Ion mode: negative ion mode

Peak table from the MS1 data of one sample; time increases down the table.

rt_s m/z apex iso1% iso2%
277 645.148 5.0e1 - -
277 665.136 4.3e1 - -
277 728.047 3.5e1 - -
277 668.050 1.5e1 - -
277 702.042 1.1e1 - -
278 681.085 2.9e1 - -
278 776.000 1.3e1 - -
279 633.271 3.6e1 - -
279 103.923 1.5e1 - -
279 711.140 1.1e1 - -
280 960.359 9.1e0 - -
280 173.881 7.8e0 - -
280 427.205 4.7e1 - -
281 206.972 1.4e1 - -
281 262.873 7.1e0 - -
281 100.936 9.1e0 - -
282 607.168 6.3e1 - -
283 717.276 6.9e1 - -
283 419.133 4.9e1 - -
283 117.932 1.1e1 - -
283 798.306 8.1e0 - -
283 419.141 3.5e1 - -
284 425.076 1.2e1 - -
285 137.012 5.2e1 - -
285 102.952 2.6e1 - -
285 161.047 2.0e1 - -
285 218.874 1.0e1 - -
286 397.156 3.2e1 - -
286 447.053 1.3e1 - -
286 173.872 1.2e1 - -
286 115.925 1.6e1 - -
287 477.078 3.1e1 - -
287 533.170 7.7e1 33 -
287 718.283 2.7e1 - -
287 807.278 2.2e1 - -
287 856.338 7.1e0 - -
288 207.015 3.3e1 - -
288 100.934 1.3e1 - -
288 563.057 1.8e1 - -
288 112.989 7.1e0 - -
289 604.059 4.5e1 - -
289 605.072 2.3e1 - -
289 103.921 1.4e1 - -
289 179.057 6.6e0 - -
289 195.071 2.5e1 - -
289 584.149 1.8e1 - -
289 539.348 1.6e1 - -
289 162.985 1.2e1 - -
289 797.296 1.0e1 - -
290 753.226 7.0e1 - -
290 665.163 4.6e1 - -
290 919.293 1.4e1 - -
290 146.941 1.2e1 - -
290 183.022 1.6e1 - -
290 134.992 1.1e1 - -
291 665.676 2.5e1 - -
292 965.332 3.6e1 - -
293 193.055 6.0e1 - -
293 474.148 2.5e1 - -
294 1126.084 6.2e1 - -
294 740.085 4.6e1 - -
294 510.209 4.3e1 - -
294 800.124 3.7e1 - -
294 765.068 3.3e1 - -
294 1437.210 2.2e1 - -
294 180.081 7.4e1 - -
294 193.052 5.9e1 - -
294 1094.144 4.8e1 - -
294 1806.230 4.8e1 - -
294 804.024 3.1e1 - -
294 1125.105 2.6e1 - -
294 115.923 2.2e1 - -
294 1155.064 1.7e1 - -
294 1820.213 1.7e1 - -
295 357.138 7.4e1 - -
295 747.060 6.3e1 - -
295 650.194 6.1e1 - -
295 741.074 5.6e1 69 -
295 743.119 5.4e1 - -
295 719.095 4.6e1 - -
295 807.037 4.0e1 - -
295 151.043 3.9e1 - -
295 203.074 3.7e1 - -
295 700.128 3.7e1 - -
295 1356.310 3.6e1 - -
295 152.051 2.7e1 - -
295 706.100 2.6e1 - -
295 153.058 2.5e1 - -
295 135.050 2.5e1 - -
295 779.059 2.2e1 - -
295 1156.084 1.5e1 - -
295 437.014 5.0e1 - -
295 1468.166 4.9e1 - -
295 1355.289 4.5e1 - -
295 433.118 4.2e1 - -
295 480.005 3.9e1 - -
295 777.066 3.6e1 - -
295 1069.148 3.2e1 - -
295 206.099 3.1e1 - -
295 358.137 2.7e1 - -
295 710.130 2.6e1 - -
295 769.052 2.4e1 - -
295 479.121 2.2e1 - -
295 1413.239 2.1e1 - -
295 178.027 1.7e1 - -
296 595.123 2.6e1 - -
296 1097.124 2.6e1 - -
296 753.223 1.8e1 - -
296 1099.088 1.4e1 - -
296 437.997 3.3e1 - -
296 351.023 2.6e1 - -
296 721.064 1.6e1 - -
297 823.314 2.7e1 - -
297 1096.090 2.6e1 - -
297 121.030 1.3e1 - -
297 379.033 1.8e1 - -
297 555.918 1.4e1 - -
297 1123.069 1.0e1 - -
298 525.009 1.7e1 - -
298 763.038 1.0e1 - -
298 117.931 9.1e0 - -
298 307.169 6.1e1 - -
298 825.307 1.8e1 - -
298 829.992 1.5e1 - -
298 769.078 1.3e1 - -
299 225.071 7.3e1 - -
299 1071.146 7.2e1 - -
299 1126.069 7.0e1 72 -
299 749.081 2.8e1 - -
299 527.000 2.6e1 - -
299 352.167 1.6e1 - -
299 533.170 6.2e1 - -
299 187.945 5.1e1 - -
299 422.993 4.0e1 - -
299 666.138 3.0e1 - -
299 1128.034 2.8e1 - -
299 959.357 2.6e1 - -
299 433.114 2.0e1 - -
299 618.055 1.9e1 - -
299 801.034 1.4e1 - -
299 802.023 1.4e1 - -
299 710.154 1.3e1 - -
300 420.993 7.4e1 - -
300 134.022 5.7e1 - -
300 533.176 5.5e1 - -
300 716.046 4.4e1 - -
300 1124.048 4.0e1 - -
300 349.006 2.8e1 - -
300 342.122 2.7e1 - -
300 1095.112 2.2e1 - -
300 1092.086 1.7e1 - -
300 757.033 1.6e1 - -
300 760.066 1.2e1 - -
300 1125.063 5.5e1 - -
300 143.957 4.5e1 - -
300 357.141 4.4e1 - -
300 524.999 2.6e1 - -
300 591.173 9.1e0 - -
301 183.016 1.9e1 - -
301 776.040 1.2e1 - -
301 504.145 1.1e1 - -
301 1180.297 1.1e1 - -
302 729.227 1.6e1 - -
302 592.999 4.7e1 - -
303 134.995 9.1e0 - -
303 717.267 1.2e1 - -
303 178.981 9.1e0 - -
304 754.240 2.0e1 - -
305 207.038 3.7e1 - -
305 732.231 1.2e1 - -
306 389.133 6.4e1 - -
306 103.921 1.6e1 - -
306 633.277 9.1e0 - -
306 173.873 9.1e0 - -
306 579.196 3.3e1 - -
306 505.136 2.3e1 - -
306 979.337 8.1e0 - -
307 119.050 2.1e1 - -
307 146.941 1.6e1 - -
307 112.990 1.1e1 - -
307 792.269 9.1e0 - -
307 808.294 8.9e0 - -
307 837.307 7.1e0 - -
307 711.155 2.0e1 - -
307 115.922 1.6e1 - -
308 427.196 4.7e1 - -
308 102.952 2.7e1 - -
308 680.149 1.4e1 - -
308 409.192 5.4e1 - -
308 656.104 4.2e1 - -
308 610.106 3.6e1 - -
308 415.202 3.4e1 - -
308 189.020 1.5e1 - -
309 164.048 3.1e1 - -
309 351.155 1.4e1 - -
309 145.936 1.0e1 - -
310 224.069 1.2e1 - -
310 351.163 9.1e0 - -
311 173.883 1.2e1 - -
311 103.924 1.0e1 - -
